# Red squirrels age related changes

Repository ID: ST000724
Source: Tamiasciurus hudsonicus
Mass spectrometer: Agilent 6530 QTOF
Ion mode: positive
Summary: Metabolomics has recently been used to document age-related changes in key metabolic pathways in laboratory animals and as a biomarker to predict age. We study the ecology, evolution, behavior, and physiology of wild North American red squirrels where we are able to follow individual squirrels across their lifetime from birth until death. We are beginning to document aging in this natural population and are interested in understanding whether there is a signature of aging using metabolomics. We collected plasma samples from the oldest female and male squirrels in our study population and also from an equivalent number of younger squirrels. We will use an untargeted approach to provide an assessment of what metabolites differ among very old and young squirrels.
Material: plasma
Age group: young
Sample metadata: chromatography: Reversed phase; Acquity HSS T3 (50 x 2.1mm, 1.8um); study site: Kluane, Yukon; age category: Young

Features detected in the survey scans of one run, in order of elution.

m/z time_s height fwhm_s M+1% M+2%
185.153 1102 2.3e3 6 - -
207.137 1102 3.9e3 6 - -
497.348 1102 3.5e3 5 - -
519.330 1102 3.2e3 6 37 -
382.296 1105 2.4e3 6 - -
183.138 1106 5.7e3 5 - -
215.144 1106 2.7e3 4 - -
309.205 1108 7.5e3 5 20 -
674.138 1109 4.0e3 5 53 52
291.161 1109 2.3e3 5 23 -
351.216 1110 2.3e3 8 - -
273.112 1111 3.7e3 4 - -
572.229 1112 4.6e3 10 - -
828.898 1112 2.7e3 6 84 -
337.235 1112 2.5e3 7 29 -
560.264 1112 1.3e4 11 - -
570.218 1113 1.2e4 10 35 -
277.146 1113 1.0e4 3 - -
237.152 1113 9.8e3 3 - -
569.213 1113 8.3e3 10 - -
469.186 1113 5.2e3 3 32 -
429.194 1113 2.9e3 4 30 -
535.298 1113 2.8e3 6 - -
501.290 1113 2.9e3 9 - -
538.781 1113 2.5e3 7 - -
585.232 1114 6.0e3 5 52 15
335.221 1114 4.5e3 12 24 -
387.219 1114 3.1e3 5 32 -
557.255 1114 2.9e3 8 42 -
317.211 1114 2.3e3 4 - -
357.205 1114 7.2e3 5 25 11
285.104 1114 6.3e3 5 20 -
561.268 1114 4.5e3 11 - -
254.084 1114 4.0e3 6 - -
295.113 1115 3.9e3 4 21 52
404.302 1116 5.5e3 6 27 -
453.169 1116 2.4e3 4 36 -
716.419 1116 7.8e3 4 50 15
851.399 1116 6.7e3 3 59 20
460.270 1116 5.9e3 5 - -
358.295 1116 3.5e3 7 23 -
227.085 1116 3.4e3 4 - -
285.188 1116 3.2e3 4 29 -
446.255 1117 5.0e3 6 - -
119.086 1117 3.0e3 5 - -
271.109 1120 4.2e3 3 - -
253.146 1121 4.3e3 4 - -
239.164 1121 4.4e3 6 - -
456.333 1121 4.3e3 5 35 -
181.159 1121 2.8e3 5 20 -
199.169 1122 6.0e3 5 - -
294.206 1122 3.3e3 4 - -
272.222 1122 3.1e3 5 - -
140.991 1123 2.9e3 12 - -
552.258 1123 1.4e4 5 33 -
530.276 1123 4.1e3 5 - -
343.225 1124 2.6e3 5 31 -
519.327 1126 2.5e3 4 33 -
221.155 1127 2.7e3 15 - -
492.273 1127 2.4e3 8 37 -
479.333 1127 2.3e3 5 - -
155.143 1127 5.9e3 5 12 -
215.165 1127 3.8e3 5 14 -
277.180 1128 3.1e3 6 - -
221.151 1128 3.1e3 6 - -
469.283 1128 2.6e3 5 - -
470.289 1128 2.3e3 8 36 -
304.300 1130 1.3e4 6 21 -
140.993 1130 2.9e3 5 - -
296.221 1131 3.2e3 6 29 -
351.216 1132 4.7e3 6 22 -
357.205 1133 2.7e3 6 28 -
477.301 1133 3.3e3 5 32 -
253.178 1134 4.4e3 6 - -
198.185 1135 4.7e3 5 - -
140.990 1135 3.1e3 12 - -
220.168 1135 2.5e3 4 - -
149.004 1135 2.3e3 52 - -
143.961 1135 9.6e3 76 - -
96.962 1138 3.8e3 489 - -
355.246 1139 2.8e3 6 27 -
580.370 1141 1.4e4 6 33 8
144.586 1142 6.0e3 5 - -
311.158 1142 5.6e3 4 23 -
95.086 1142 4.5e3 5 - -
151.148 1142 3.5e3 5 - -
109.102 1142 3.3e3 5 - -
149.132 1142 2.9e3 5 - -
83.086 1142 2.5e3 6 - -
153.128 1142 1.5e4 5 13 5
244.228 1142 8.7e3 5 25 -
311.155 1142 7.0e3 4 19 -
265.170 1142 3.6e3 5 - -
153.592 1142 2.4e3 5 - -
121.099 1143 4.4e3 5 - -
477.301 1143 2.9e3 5 35 -
412.306 1145 4.9e3 6 37 11
519.331 1145 1.2e4 5 31 6
479.338 1145 9.4e3 5 37 8
461.328 1145 3.7e3 5 36 13
319.195 1146 4.8e3 4 27 -
277.148 1146 2.8e3 3 - -
520.331 1146 3.7e3 5 19 -
265.179 1148 4.0e3 10 23 -
328.231 1148 6.5e3 5 29 -
923.013 1149 2.5e3 267 - -
200.025 1150 2.4e3 83 - -
512.337 1150 2.9e3 5 32 -
195.106 1151 2.4e3 9 - -
370.297 1152 3.6e3 5 - -
143.996 1152 3.5e3 3 - -
142.967 1152 4.9e3 98 - -
140.985 1152 2.9e3 4 - -
110.009 1153 4.9e3 747 - -
713.300 1153 4.3e3 4 34 -
343.295 1153 3.8e3 6 24 -
143.963 1154 8.8e3 5 - -
413.267 1154 3.3e3 5 33 -
391.285 1155 2.8e3 5 - -
151.148 1157 3.1e3 5 - -
135.117 1157 1.3e4 5 12 -
153.128 1157 1.2e4 5 14 -
244.228 1157 6.6e3 4 18 -
311.155 1157 5.5e3 4 - -
353.231 1157 4.6e3 6 20 -
295.224 1157 3.1e3 7 - -
95.086 1157 3.0e3 5 - -
223.206 1158 1.5e4 5 19 -
144.586 1158 4.2e3 5 - -
83.087 1158 2.4e3 5 - -
395.205 1158 3.9e3 5 22 -
121.097 1158 3.4e3 3 - -
109.101 1158 3.3e3 4 - -
129.982 1159 3.0e3 109 - -
233.190 1161 7.1e3 5 18 -
113.964 1162 4.3e3 430 - -
241.181 1162 2.4e3 5 - -
299.163 1163 1.3e4 5 19 -
126.978 1163 9.7e3 611 - -
281.174 1163 5.7e3 4 17 -
294.208 1163 3.9e3 5 - -
221.122 1163 3.8e3 3 - -
277.181 1164 2.3e3 7 - -
128.988 1164 7.1e3 441 - -
137.061 1166 2.6e3 6 - -
461.216 1166 5.8e3 5 - -
400.307 1166 2.9e3 5 26 -
437.196 1167 2.4e3 5 28 -
299.200 1169 8.8e3 4 21 -
273.183 1169 3.7e3 7 - -
267.159 1170 6.2e3 4 17 -
277.179 1170 2.7e3 3 - -
285.148 1171 3.5e3 4 - -
293.211 1172 2.7e3 4 - -
235.168 1172 4.5e3 5 17 -
632.341 1173 2.6e3 5 40 -
372.311 1174 5.4e3 6 - -
534.317 1175 3.4e3 5 33 -
158.998 1175 1.3e4 442 - -
338.267 1177 2.4e3 6 - -
458.348 1177 3.4e3 5 - -
527.335 1178 3.7e3 6 32 -
263.166 1179 5.5e3 4 - -
231.138 1179 3.0e3 5 - -
536.335 1179 2.4e3 6 44 -
289.179 1181 3.2e3 9 - -
140.990 1181 3.2e3 21 - -
409.309 1181 2.6e3 5 36 -
565.305 1182 7.3e3 5 42 12
983.680 1182 3.9e3 3 71 30
427.319 1182 3.0e3 6 37 -
622.304 1182 2.6e3 4 42 52
606.339 1182 4.2e3 8 42 17
295.225 1183 2.6e3 6 21 47
140.993 1183 3.3e3 3 - -
325.201 1183 2.6e3 8 - -
313.237 1183 2.6e3 6 23 -
335.220 1184 1.4e4 5 20 -
293.209 1185 3.3e3 7 24 -
277.183 1186 4.6e3 4 - -
396.312 1186 2.6e3 6 - -
513.320 1186 1.4e4 5 32 7
455.315 1186 3.9e3 5 39 -
501.320 1187 3.3e3 5 44 -
197.081 1187 2.3e3 6 24 -
479.337 1188 5.7e3 5 32 -
227.201 1188 4.0e3 5 17 -
399.201 1188 2.7e3 13 29 -
267.194 1188 5.8e3 5 19 -
315.232 1188 4.5e3 4 32 -
186.984 1188 4.2e3 78 - -
311.220 1188 3.8e3 6 - -
435.200 1189 4.7e3 5 - -
281.175 1189 3.7e3 5 - -
123.004 1190 3.3e3 320 - -
251.171 1190 2.3e3 3 - -
221.152 1191 5.2e3 5 - -
325.200 1191 3.0e3 6 - -
199.169 1191 2.5e3 6 - -
357.204 1191 2.4e3 6 28 -
263.167 1192 4.0e3 4 - -
261.147 1192 9.9e3 5 16 -
239.165 1192 4.2e3 5 15 -
167.013 1193 7.2e3 554 - -
606.343 1193 2.6e3 6 37 -
332.281 1195 2.4e3 5 - -
251.199 1196 2.3e3 3 - -
303.159 1197 3.2e3 3 - -
265.180 1198 3.7e3 11 - -
279.197 1198 3.1e3 7 - -
264.128 1198 3.8e3 5 - -
280.100 1198 2.7e3 5 - -
321.129 1198 2.4e3 5 - -
301.179 1199 1.2e4 5 - -
296.223 1199 8.6e3 5 - -
587.359 1199 5.0e3 5 41 -
311.122 1199 4.4e3 5 22 -
185.154 1199 4.3e3 6 - -
291.189 1199 3.7e3 4 - -
645.362 1199 3.7e3 5 44 -
167.142 1199 2.5e3 7 - -
179.588 1199 2.6e3 3 - -
297.230 1199 2.6e3 6 - -
337.235 1201 4.1e3 10 - -
371.208 1201 2.3e3 5 - -
445.333 1202 1.2e4 5 31 -
612.291 1202 4.4e3 6 - -
309.130 1202 2.6e3 5 - -
606.333 1202 1.2e4 5 47 13
463.343 1202 9.9e3 5 - -
622.304 1202 7.5e3 5 42 -
526.411 1202 5.7e3 5 38 -
512.397 1202 4.7e3 5 41 -
299.121 1202 4.7e3 5 17 -
597.331 1202 4.4e3 6 - -
691.446 1202 4.2e3 4 45 15
743.505 1202 3.7e3 4 90 -
349.237 1202 2.9e3 4 - -
319.199 1202 2.9e3 3 - -
561.295 1202 2.6e3 6 43 58
351.241 1202 2.4e3 3 - -
774.490 1202 2.4e3 3 75 -
339.252 1203 6.2e3 6 21 -
581.285 1203 3.9e3 5 - -
252.129 1203 3.9e3 6 - -
519.310 1203 3.8e3 6 48 -
624.312 1203 3.7e3 6 49 50
520.840 1203 2.5e3 4 - -
268.101 1203 2.4e3 5 - -
598.323 1203 3.3e3 7 33 -
379.248 1203 3.1e3 6 25 -
309.197 1204 2.6e3 6 - -
281.175 1205 2.9e3 8 - -
239.167 1207 4.2e3 6 - -
330.252 1207 4.0e3 6 - -
372.310 1207 2.6e3 5 - -
354.247 1207 3.6e3 4 - -
261.148 1208 5.9e3 7 17 -
289.179 1208 2.8e3 6 - -
140.962 1208 2.5e3 7 - -
267.194 1208 9.9e3 5 17 -
227.201 1208 6.4e3 6 18 -
293.211 1208 2.5e3 6 - -
337.232 1208 2.3e3 3 - -
333.206 1209 4.9e3 5 23 -
544.270 1209 4.7e3 11 33 -
553.217 1209 3.0e3 9 - -
311.221 1209 2.4e3 11 - -
538.253 1210 9.2e3 10 34 -
554.223 1210 4.1e3 10 - -
432.332 1212 5.3e3 6 43 13
281.174 1213 1.4e4 4 16 -
305.173 1213 3.1e3 9 - -
399.183 1213 2.6e3 6 - -
259.187 1213 2.6e3 4 - -
221.154 1213 4.7e3 5 17 -
365.137 1213 4.5e3 4 22 -
249.185 1214 1.3e4 5 22 -
271.170 1214 3.2e3 4 - -
301.143 1214 1.0e4 5 20 -
129.053 1214 3.0e3 8 - -
451.174 1214 2.6e3 5 - -
167.022 1215 6.5e3 2 - -
295.226 1215 2.9e3 13 - -
241.181 1215 1.1e4 5 17 -
357.278 1215 3.2e3 4 - -
181.159 1215 2.8e3 6 - -
625.319 1217 2.3e3 5 54 -
140.994 1218 3.2e3 6 - -
224.139 1219 3.5e3 5 - -
635.378 1221 4.5e3 6 43 17
577.373 1221 3.6e3 5 41 13
307.190 1222 2.8e3 5 - -
177.104 1223 3.1e3 5 - -
455.307 1223 2.6e3 8 - -
353.205 1224 3.0e3 3 - -
239.166 1224 2.9e3 4 - -
279.231 1224 7.5e3 4 - -
221.154 1224 6.6e3 5 17 -
297.242 1224 6.3e3 5 20 -
315.253 1224 5.9e3 5 20 -
142.968 1225 4.2e3 58 - -
404.264 1225 2.4e3 4 - -
409.220 1226 8.5e3 5 21 -
244.227 1226 4.2e3 4 20 -
140.995 1226 3.7e3 4 - -
295.190 1227 6.1e3 3 - -
266.209 1227 3.9e3 5 - -
255.197 1227 3.2e3 6 - -
291.195 1228 8.3e3 5 20 -
243.136 1228 6.9e3 6 21 -
251.200 1228 3.3e3 5 26 -
129.981 1230 3.0e3 105 - -
833.431 1231 8.4e3 5 46 19
428.210 1231 7.7e3 5 45 -
635.416 1231 3.8e3 5 57 22
425.205 1231 3.1e3 6 - -
553.149 1231 4.7e3 4 36 -
200.201 1232 7.8e3 4 - -
636.316 1232 3.6e3 5 37 -
421.221 1232 6.7e3 5 24 -
143.031 1232 2.4e3 42 - -
222.183 1232 2.3e3 4 - -
614.330 1232 2.3e3 4 53 -
251.169 1233 3.4e3 3 - -
205.196 1233 3.4e3 5 24 -
332.331 1233 3.1e3 7 32 -
691.403 1237 1.5e4 5 43 12
457.367 1237 8.3e3 5 35 7
116.986 1237 6.3e3 154 - -
633.400 1237 4.1e3 5 45 -
475.376 1237 3.5e3 4 28 -
589.374 1237 4.5e3 5 35 -
163.076 1238 4.5e3 9 - -
140.993 1238 3.5e3 19 - -
647.377 1238 3.4e3 5 43 -
319.226 1241 4.5e3 6 24 23
359.221 1242 2.7e3 5 - -
355.226 1242 4.9e3 5 - -
333.211 1242 3.9e3 6 - -
277.193 1242 3.8e3 3 - -
398.325 1242 3.3e3 5 - -
167.013 1243 6.9e3 53 - -
317.210 1243 6.6e3 6 25 -
357.278 1243 2.6e3 4 - -
300.290 1244 8.4e3 4 26 -
289.156 1245 8.7e3 4 14 -
567.162 1245 3.2e3 5 36 -
567.167 1245 3.8e3 4 30 -
140.995 1246 3.6e3 6 - -
333.205 1246 4.3e3 3 - -
293.209 1246 2.4e3 13 - -
140.962 1247 2.3e3 6 - -
579.294 1249 4.2e3 4 39 -
57.071 1249 4.2e3 5 - -
142.970 1249 3.5e3 7 - -
267.174 1252 1.1e4 4 16 -
346.238 1252 6.6e3 4 26 -
368.221 1252 6.4e3 4 26 -
446.348 1253 7.1e3 6 33 -
345.231 1253 4.3e3 4 - -
373.224 1253 4.3e3 5 25 -
91.055 1253 3.8e3 4 - -
328.228 1253 3.0e3 5 35 -
313.145 1253 1.3e4 4 24 -
281.247 1253 8.4e3 3 - -
299.258 1253 2.9e3 5 - -
198.625 1253 2.7e3 4 - -
355.220 1253 2.3e3 4 - -
385.222 1254 3.5e3 4 34 -
293.210 1255 2.9e3 11 - -
291.229 1257 4.2e3 5 24 -
413.217 1257 4.5e3 10 - -
205.086 1258 1.5e4 4 14 -
149.023 1258 1.2e4 4 - -
579.293 1258 6.4e3 3 35 -
469.295 1258 4.0e3 4 - -
307.192 1258 3.2e3 4 - -
447.312 1259 7.4e3 4 30 -
353.230 1259 4.0e3 4 - -
330.337 1259 2.7e3 6 - -
387.283 1260 2.4e3 5 - -
142.971 1261 3.3e3 3 - -
315.197 1262 8.8e3 4 22 -
337.179 1262 6.6e3 3 25 -
265.181 1262 3.3e3 4 - -
337.231 1262 6.0e3 7 23 -
184.987 1263 1.0e4 154 9 44
140.994 1263 3.7e3 18 - -
139.967 1264 2.4e3 7 - -
555.304 1264 2.3e3 4 35 -
475.378 1264 5.9e3 4 34 -
577.343 1264 3.6e3 5 44 -
99.970 1265 3.9e3 154 - -
235.168 1265 2.6e3 5 - -
239.165 1266 1.3e4 4 18 -
197.188 1266 2.7e3 4 - -
501.319 1266 2.5e3 6 - -
143.961 1267 1.1e4 121 - -
378.241 1267 1.0e4 4 31 8
